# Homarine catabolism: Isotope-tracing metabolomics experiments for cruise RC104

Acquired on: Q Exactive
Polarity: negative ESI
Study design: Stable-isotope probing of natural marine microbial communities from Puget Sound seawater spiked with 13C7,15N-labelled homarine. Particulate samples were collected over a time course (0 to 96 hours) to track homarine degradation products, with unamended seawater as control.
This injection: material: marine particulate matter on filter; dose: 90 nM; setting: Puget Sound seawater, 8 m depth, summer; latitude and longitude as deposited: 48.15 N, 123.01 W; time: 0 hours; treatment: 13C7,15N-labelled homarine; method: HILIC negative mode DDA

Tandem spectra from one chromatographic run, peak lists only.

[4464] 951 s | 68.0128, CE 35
**VERY STRONG (over 60%)** 68.013
**STRONG (25 to 60%)** 50.002
**WEAK (up to 5%)** 65.997

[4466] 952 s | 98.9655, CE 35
**VERY STRONG (over 60%)** 98.963
**STRONG (25 to 60%)** 81.952

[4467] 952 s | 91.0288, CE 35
**VERY STRONG (over 60%)** 91.029	74.990
**MEDIUM (5 to 25%)** 50.002

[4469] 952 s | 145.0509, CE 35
**VERY STRONG (over 60%)** 118.040
**STRONG (25 to 60%)** 145.051
**MEDIUM (5 to 25%)** 100.925	77.013	64.018	65.013
**WEAK (up to 5%)** 119.024	91.037	73.983	140.106

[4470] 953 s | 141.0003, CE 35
**VERY STRONG (over 60%)** 74.993
**MEDIUM (5 to 25%)** 63.961	141.001
**WEAK (up to 5%)** 75.993

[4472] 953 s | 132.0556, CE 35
**VERY STRONG (over 60%)** 91.029	132.056	67.029
**STRONG (25 to 60%)** 105.045
**MEDIUM (5 to 25%)** 81.045	74.993	65.013	93.000	77.013
**WEAK (up to 5%)** 64.018

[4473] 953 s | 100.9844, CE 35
**VERY STRONG (over 60%)** 74.993
**STRONG (25 to 60%)** 58.029	56.995
**MEDIUM (5 to 25%)** 60.992	66.912	51.922

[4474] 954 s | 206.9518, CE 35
**VERY STRONG (over 60%)** 206.952
**MEDIUM (5 to 25%)** 132.983
**WEAK (up to 5%)** 74.993	126.904	188.941

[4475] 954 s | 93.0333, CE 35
**VERY STRONG (over 60%)** 93.033
**MEDIUM (5 to 25%)** 65.013	73.010	65.997
**WEAK (up to 5%)** 74.990	90.970	66.017	66.034	65.038	66.009

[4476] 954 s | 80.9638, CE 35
**VERY STRONG (over 60%)** 80.964
**MEDIUM (5 to 25%)** 65.013
**WEAK (up to 5%)** 64.018	61.026

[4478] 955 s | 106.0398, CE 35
**VERY STRONG (over 60%)** 106.040
**MEDIUM (5 to 25%)** 65.013	64.018
**WEAK (up to 5%)** 79.029

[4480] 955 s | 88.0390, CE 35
**VERY STRONG (over 60%)** 88.039
**MEDIUM (5 to 25%)** 79.408	56.271	51.147	60.199

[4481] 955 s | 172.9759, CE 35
**VERY STRONG (over 60%)** 132.983	172.976
**STRONG (25 to 60%)** 74.993
**MEDIUM (5 to 25%)** 90.970	132.056	154.947	154.959	146.035	119.024	65.013

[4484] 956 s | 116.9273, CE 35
**VERY STRONG (over 60%)** 116.927
**MEDIUM (5 to 25%)** 99.924
**WEAK (up to 5%)** 73.028	90.008	59.013	60.992

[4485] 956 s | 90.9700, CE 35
**VERY STRONG (over 60%)** 90.970
**MEDIUM (5 to 25%)** 74.990
**WEAK (up to 5%)** 50.002	59.966	87.901

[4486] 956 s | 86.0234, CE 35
**VERY STRONG (over 60%)** 86.024
**MEDIUM (5 to 25%)** 72.796	67.496	72.863	72.878	71.221	69.744	69.725	74.267

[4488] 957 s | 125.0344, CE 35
**VERY STRONG (over 60%)** 125.035	61.467	67.029	63.895	83.290	84.756

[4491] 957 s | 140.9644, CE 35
**VERY STRONG (over 60%)** 74.993
**MEDIUM (5 to 25%)** 63.961
**WEAK (up to 5%)** 140.965

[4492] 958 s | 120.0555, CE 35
**VERY STRONG (over 60%)** 120.056
**WEAK (up to 5%)** 65.013	79.029	94.992	61.987	105.032	114.116	75.975	57.911	50.006

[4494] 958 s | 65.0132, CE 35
**VERY STRONG (over 60%)** 65.013
**WEAK (up to 5%)** 64.005	64.969

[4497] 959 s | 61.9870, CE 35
**VERY STRONG (over 60%)** 61.987
**STRONG (25 to 60%)** 61.995

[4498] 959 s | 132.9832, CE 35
**VERY STRONG (over 60%)** 132.983
**MEDIUM (5 to 25%)** 74.993
**WEAK (up to 5%)** 93.000	91.029	65.013	106.040	74.990	67.029	92.032	92.024

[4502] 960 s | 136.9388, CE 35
**VERY STRONG (over 60%)** 136.939
**WEAK (up to 5%)** 78.958

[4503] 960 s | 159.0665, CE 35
**VERY STRONG (over 60%)** 78.918	106.040	74.993	159.067
**STRONG (25 to 60%)** 132.056	118.941	65.013	118.040
**MEDIUM (5 to 25%)** 93.053	76.990

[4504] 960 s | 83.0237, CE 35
**VERY STRONG (over 60%)** 83.024
**WEAK (up to 5%)** 65.013

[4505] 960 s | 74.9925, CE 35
**VERY STRONG (over 60%)** 74.993

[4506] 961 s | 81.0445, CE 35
**VERY STRONG (over 60%)** 81.045
**MEDIUM (5 to 25%)** 65.013
**WEAK (up to 5%)** 64.018	78.958

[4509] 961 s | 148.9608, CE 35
**VERY STRONG (over 60%)** 148.961
**STRONG (25 to 60%)** 74.993
**WEAK (up to 5%)** 106.040

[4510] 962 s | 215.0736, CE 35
**VERY STRONG (over 60%)** 215.074
**MEDIUM (5 to 25%)** 66.965	148.961	149.116	65.957	147.100	144.000
**WEAK (up to 5%)** 144.008	174.940	93.053

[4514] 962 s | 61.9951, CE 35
**VERY STRONG (over 60%)** 61.987
**STRONG (25 to 60%)** 61.995
**WEAK (up to 5%)** 60.992

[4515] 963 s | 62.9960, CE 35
**VERY STRONG (over 60%)** 62.996
**WEAK (up to 5%)** 60.992

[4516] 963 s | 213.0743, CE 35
**VERY STRONG (over 60%)** 213.078
**MEDIUM (5 to 25%)** 64.969	149.115	63.961	147.100
**WEAK (up to 5%)** 142.004	141.001	93.053	136.043	92.049

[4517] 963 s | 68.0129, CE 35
**VERY STRONG (over 60%)** 68.013
**STRONG (25 to 60%)** 50.002
**WEAK (up to 5%)** 65.997

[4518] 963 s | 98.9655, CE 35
**VERY STRONG (over 60%)** 98.963
**MEDIUM (5 to 25%)** 81.952

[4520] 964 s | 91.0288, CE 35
**VERY STRONG (over 60%)** 91.029
**STRONG (25 to 60%)** 74.990	50.002
**MEDIUM (5 to 25%)** 64.018	59.966

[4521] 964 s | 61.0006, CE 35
**VERY STRONG (over 60%)** 60.992

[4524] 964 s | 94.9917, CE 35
**VERY STRONG (over 60%)** 76.969
**MEDIUM (5 to 25%)** 94.992

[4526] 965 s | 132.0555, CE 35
**VERY STRONG (over 60%)** 91.029	132.056	67.029
**STRONG (25 to 60%)** 105.045
**MEDIUM (5 to 25%)** 74.993	81.044	65.013	64.018
**WEAK (up to 5%)** 58.029	112.070

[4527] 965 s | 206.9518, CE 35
**VERY STRONG (over 60%)** 206.952
**MEDIUM (5 to 25%)** 132.983
**WEAK (up to 5%)** 74.993	148.961

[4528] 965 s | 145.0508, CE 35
**VERY STRONG (over 60%)** 118.040
**STRONG (25 to 60%)** 145.051
**MEDIUM (5 to 25%)** 77.013	65.013	100.925	101.059	90.008
**WEAK (up to 5%)** 91.029	59.953

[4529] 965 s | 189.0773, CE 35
**VERY STRONG (over 60%)** 148.961
**MEDIUM (5 to 25%)** 74.993	132.983	106.040	189.078	147.067	174.940	65.013	162.067	148.051

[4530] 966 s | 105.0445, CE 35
**VERY STRONG (over 60%)** 105.045
**STRONG (25 to 60%)** 64.018
**MEDIUM (5 to 25%)** 65.013
**WEAK (up to 5%)** 78.034

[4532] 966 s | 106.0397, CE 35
**VERY STRONG (over 60%)** 106.040
**MEDIUM (5 to 25%)** 65.013	64.018
**WEAK (up to 5%)** 79.029	52.972

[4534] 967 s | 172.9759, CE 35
**VERY STRONG (over 60%)** 132.983	172.976
**STRONG (25 to 60%)** 74.993
**MEDIUM (5 to 25%)** 90.970	132.056	154.959	154.947	146.035	91.029	65.013

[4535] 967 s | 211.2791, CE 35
**VERY STRONG (over 60%)** 64.969
**STRONG (25 to 60%)** 148.112	63.961	141.001	146.097	92.049
**MEDIUM (5 to 25%)** 136.043	156.012
**WEAK (up to 5%)** 93.033	134.027

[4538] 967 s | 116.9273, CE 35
**VERY STRONG (over 60%)** 116.927
**MEDIUM (5 to 25%)** 99.925	90.008
**WEAK (up to 5%)** 73.028	59.013

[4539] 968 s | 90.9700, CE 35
**VERY STRONG (over 60%)** 90.970
**MEDIUM (5 to 25%)** 74.990
**WEAK (up to 5%)** 50.002	59.966	50.950	64.005

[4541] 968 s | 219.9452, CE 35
**VERY STRONG (over 60%)** 74.993
**STRONG (25 to 60%)** 73.029
**MEDIUM (5 to 25%)** 164.015	195.006	127.887

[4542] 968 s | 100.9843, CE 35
**VERY STRONG (over 60%)** 74.993	58.029
**STRONG (25 to 60%)** 56.995	60.992
**MEDIUM (5 to 25%)** 66.934	97.866

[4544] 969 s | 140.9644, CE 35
**VERY STRONG (over 60%)** 74.993
**MEDIUM (5 to 25%)** 63.961

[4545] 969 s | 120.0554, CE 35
**VERY STRONG (over 60%)** 120.056
**WEAK (up to 5%)** 65.013	79.029	94.992	61.987	65.997	105.954	72.931	114.074	92.111

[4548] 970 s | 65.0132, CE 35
**VERY STRONG (over 60%)** 65.013
**WEAK (up to 5%)** 64.005	64.969

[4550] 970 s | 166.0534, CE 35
**VERY STRONG (over 60%)** 166.053
**STRONG (25 to 60%)** 79.956
**WEAK (up to 5%)** 80.964	124.050	82.040	81.045	90.008	74.993	97.040	122.114

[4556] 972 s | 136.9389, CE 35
**VERY STRONG (over 60%)** 136.939
**WEAK (up to 5%)** 78.958

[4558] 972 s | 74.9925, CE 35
**VERY STRONG (over 60%)** 74.993

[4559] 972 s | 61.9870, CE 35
**VERY STRONG (over 60%)** 61.987
**STRONG (25 to 60%)** 61.995
**WEAK (up to 5%)** 60.992

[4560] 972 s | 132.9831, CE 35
**VERY STRONG (over 60%)** 132.983
**MEDIUM (5 to 25%)** 74.993
**WEAK (up to 5%)** 93.000	106.040	91.029	65.013	92.032	82.040	67.029

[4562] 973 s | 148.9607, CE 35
**VERY STRONG (over 60%)** 148.961
**STRONG (25 to 60%)** 74.993
**WEAK (up to 5%)** 106.040

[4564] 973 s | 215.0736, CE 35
**VERY STRONG (over 60%)** 215.074
**MEDIUM (5 to 25%)** 66.965	148.961	149.116	65.957	147.100
**WEAK (up to 5%)** 93.053	174.941	144.000	144.008

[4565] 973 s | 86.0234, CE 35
**VERY STRONG (over 60%)** 86.023
**MEDIUM (5 to 25%)** 64.088	69.731

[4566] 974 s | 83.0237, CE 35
**VERY STRONG (over 60%)** 83.024
**WEAK (up to 5%)** 65.013

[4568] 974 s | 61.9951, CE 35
**VERY STRONG (over 60%)** 61.987
**STRONG (25 to 60%)** 61.995
**WEAK (up to 5%)** 60.992

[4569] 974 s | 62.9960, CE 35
**VERY STRONG (over 60%)** 62.996

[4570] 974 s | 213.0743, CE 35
**VERY STRONG (over 60%)** 213.078
**MEDIUM (5 to 25%)** 64.969	149.115	63.961	147.100
**WEAK (up to 5%)** 142.004	141.001	93.053	92.049	136.043

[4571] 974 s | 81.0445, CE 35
**VERY STRONG (over 60%)** 81.045
**MEDIUM (5 to 25%)** 65.013
**WEAK (up to 5%)** 64.018	72.890	57.966

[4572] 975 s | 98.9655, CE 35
**VERY STRONG (over 60%)** 98.963
**MEDIUM (5 to 25%)** 81.952

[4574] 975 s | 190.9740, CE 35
**VERY STRONG (over 60%)** 190.974
**MEDIUM (5 to 25%)** 164.939
**WEAK (up to 5%)** 90.970	150.958	132.983	108.055	111.007	74.993

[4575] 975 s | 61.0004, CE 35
**VERY STRONG (over 60%)** 60.992

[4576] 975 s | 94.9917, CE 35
**VERY STRONG (over 60%)** 76.969
**MEDIUM (5 to 25%)** 94.992

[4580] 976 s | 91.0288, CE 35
**VERY STRONG (over 60%)** 91.029
**STRONG (25 to 60%)** 74.990
**MEDIUM (5 to 25%)** 50.002
**WEAK (up to 5%)** 59.966	64.018	77.035

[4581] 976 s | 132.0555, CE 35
**VERY STRONG (over 60%)** 91.029	132.056	67.029
**STRONG (25 to 60%)** 105.045
**MEDIUM (5 to 25%)** 81.045	65.013	74.993	64.018
**WEAK (up to 5%)** 77.013	90.034

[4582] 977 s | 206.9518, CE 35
**VERY STRONG (over 60%)** 206.952
**MEDIUM (5 to 25%)** 132.983
**WEAK (up to 5%)** 74.993	148.961	188.941

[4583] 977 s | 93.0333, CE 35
**VERY STRONG (over 60%)** 93.033
**MEDIUM (5 to 25%)** 65.013	65.997	73.010
**WEAK (up to 5%)** 90.970	65.038	74.990	66.017	66.034	66.008

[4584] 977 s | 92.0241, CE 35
**VERY STRONG (over 60%)** 65.013	92.024
**MEDIUM (5 to 25%)** 50.002
**WEAK (up to 5%)** 75.989

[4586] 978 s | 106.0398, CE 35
**VERY STRONG (over 60%)** 106.040
**MEDIUM (5 to 25%)** 65.013	64.018
**WEAK (up to 5%)** 79.029

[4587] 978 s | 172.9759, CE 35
**VERY STRONG (over 60%)** 132.983	172.976
**STRONG (25 to 60%)** 74.993
**MEDIUM (5 to 25%)** 90.970	132.056	146.035	154.947	154.959	91.029	65.013

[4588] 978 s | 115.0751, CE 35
**VERY STRONG (over 60%)** 115.075
**STRONG (25 to 60%)** 74.993
**MEDIUM (5 to 25%)** 73.039	71.049	97.930	71.013
**WEAK (up to 5%)** 103.961	100.946

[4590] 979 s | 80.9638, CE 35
**VERY STRONG (over 60%)** 80.964
**MEDIUM (5 to 25%)** 65.013
**WEAK (up to 5%)** 64.018	78.958	67.086

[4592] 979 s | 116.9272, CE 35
**VERY STRONG (over 60%)** 116.927
**MEDIUM (5 to 25%)** 99.925	90.009
**WEAK (up to 5%)** 73.028	59.013	99.008	76.990

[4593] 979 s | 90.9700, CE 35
**VERY STRONG (over 60%)** 90.970
**MEDIUM (5 to 25%)** 74.990
**WEAK (up to 5%)** 50.002

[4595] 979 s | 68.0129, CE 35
**VERY STRONG (over 60%)** 68.013
**STRONG (25 to 60%)** 50.002
**WEAK (up to 5%)** 65.997

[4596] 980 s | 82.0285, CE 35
**VERY STRONG (over 60%)** 82.029
**MEDIUM (5 to 25%)** 65.997
**WEAK (up to 5%)** 66.009	64.018	72.924

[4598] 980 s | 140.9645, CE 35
**VERY STRONG (over 60%)** 74.993
**MEDIUM (5 to 25%)** 63.961
**WEAK (up to 5%)** 75.993

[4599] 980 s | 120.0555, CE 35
**VERY STRONG (over 60%)** 120.056
**WEAK (up to 5%)** 65.013	79.029	94.992	105.032	93.008	97.942	93.045	62.945	96.956

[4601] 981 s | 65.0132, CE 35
**VERY STRONG (over 60%)** 65.013
**WEAK (up to 5%)** 64.005	64.969	63.961

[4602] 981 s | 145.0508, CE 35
**VERY STRONG (over 60%)** 118.040
**STRONG (25 to 60%)** 145.051
**MEDIUM (5 to 25%)** 100.925	65.013	77.013	64.018	132.023
**WEAK (up to 5%)** 124.845

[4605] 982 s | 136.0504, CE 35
**VERY STRONG (over 60%)** 136.051
**STRONG (25 to 60%)** 96.032	109.040	106.040	78.958
**MEDIUM (5 to 25%)** 118.040	94.040	95.024	81.045	67.029

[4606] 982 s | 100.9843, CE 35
**VERY STRONG (over 60%)** 74.993
**STRONG (25 to 60%)** 58.029	56.994
**MEDIUM (5 to 25%)** 60.992

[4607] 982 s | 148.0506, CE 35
**VERY STRONG (over 60%)** 74.993
**STRONG (25 to 60%)** 148.051
**MEDIUM (5 to 25%)** 106.040	146.097	65.013	121.039	92.049	105.044	65.997
**WEAK (up to 5%)** 82.040

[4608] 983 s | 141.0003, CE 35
**VERY STRONG (over 60%)** 74.993
**MEDIUM (5 to 25%)** 63.961
**WEAK (up to 5%)** 141.000	75.993

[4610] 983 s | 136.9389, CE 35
**VERY STRONG (over 60%)** 136.939
**WEAK (up to 5%)** 78.958

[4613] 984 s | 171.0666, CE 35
**VERY STRONG (over 60%)** 171.067
**STRONG (25 to 60%)** 144.056	65.013
**MEDIUM (5 to 25%)** 89.013	105.045	130.040	148.961	129.045	78.958	127.075

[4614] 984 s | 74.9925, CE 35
**VERY STRONG (over 60%)** 74.993

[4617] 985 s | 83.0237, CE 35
**VERY STRONG (over 60%)** 83.024
**WEAK (up to 5%)** 65.013

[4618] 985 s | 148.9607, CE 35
**VERY STRONG (over 60%)** 148.961
**STRONG (25 to 60%)** 74.993
**WEAK (up to 5%)** 106.040	75.993

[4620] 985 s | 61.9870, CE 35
**VERY STRONG (over 60%)** 61.987
**STRONG (25 to 60%)** 61.995
**WEAK (up to 5%)** 60.992

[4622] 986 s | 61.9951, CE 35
**VERY STRONG (over 60%)** 61.987
**STRONG (25 to 60%)** 61.995

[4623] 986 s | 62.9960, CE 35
**VERY STRONG (over 60%)** 62.996

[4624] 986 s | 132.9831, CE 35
**VERY STRONG (over 60%)** 132.983
**MEDIUM (5 to 25%)** 74.993
**WEAK (up to 5%)** 93.000	65.013	91.029	106.040	92.032	67.029

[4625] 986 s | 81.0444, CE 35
**VERY STRONG (over 60%)** 81.045
**MEDIUM (5 to 25%)** 65.013
**WEAK (up to 5%)** 64.018	56.915	63.961	60.990
